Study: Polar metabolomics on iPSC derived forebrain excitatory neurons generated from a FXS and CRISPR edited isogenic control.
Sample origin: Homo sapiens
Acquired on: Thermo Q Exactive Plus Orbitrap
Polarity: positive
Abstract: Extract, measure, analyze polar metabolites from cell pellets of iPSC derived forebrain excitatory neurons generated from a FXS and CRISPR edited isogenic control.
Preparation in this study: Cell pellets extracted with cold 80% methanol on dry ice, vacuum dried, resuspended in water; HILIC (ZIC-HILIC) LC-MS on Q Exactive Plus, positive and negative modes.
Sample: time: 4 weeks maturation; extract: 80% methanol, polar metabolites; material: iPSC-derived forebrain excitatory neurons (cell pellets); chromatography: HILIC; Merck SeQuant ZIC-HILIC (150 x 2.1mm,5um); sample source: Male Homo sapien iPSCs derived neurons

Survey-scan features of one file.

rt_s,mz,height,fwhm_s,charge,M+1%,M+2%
4,151.098,2.5e5,112,-,-,-
4,138.103,1.4e5,113,-,-,-
6,154.097,2.2e5,113,-,-,-
7,238.180,2.9e4,6,-,-,-
10,183.078,3.2e4,25,-,-,-
12,84.081,4.0e5,111,-,-,-
12,226.122,7.8e4,61,-,-,-
12,174.103,3.9e4,9,-,-,-
13,135.092,1.1e5,58,-,-,-
13,149.074,3.5e4,31,-,-,-
15,165.066,3.9e4,15,-,-,-
15,87.100,3.4e4,10,-,-,-
16,208.023,9.1e4,16,-,-,-
16,211.144,3.2e4,10,-,-,-
18,166.098,1.9e5,111,-,-,-
18,121.076,1.7e5,108,-,-,-
18,188.129,3.3e4,10,-,-,-
18,175.090,2.9e4,25,-,-,-
18,222.098,2.3e4,13,-,-,-
19,230.139,3.8e4,45,-,-,-
19,74.072,3.6e4,13,-,-,-
19,149.096,3.5e4,16,-,-,-
19,135.055,3.4e4,17,-,-,-
19,197.092,3.4e4,16,-,-,-
19,150.055,2.9e4,10,-,-,-
19,240.137,2.9e4,10,-,-,-
20,114.128,2.6e5,109,-,-,-
20,71.061,5.2e4,102,-,-,-
20,161.128,4.1e4,54,-,-,-
20,174.103,3.0e4,9,-,-,-
20,190.134,2.9e4,15,-,-,-
22,130.164,3.1e4,17,-,-,-
22,217.119,2.8e4,10,-,-,-
23,157.988,3.3e4,12,-,-,-
25,213.123,5.7e4,83,-,-,-
25,198.124,3.3e4,16,-,-,-
26,140.107,4.0e4,32,-,-,-
26,210.124,3.5e4,15,-,-,-
28,112.040,4.3e4,28,-,-,-
28,212.105,4.1e4,22,-,-,-
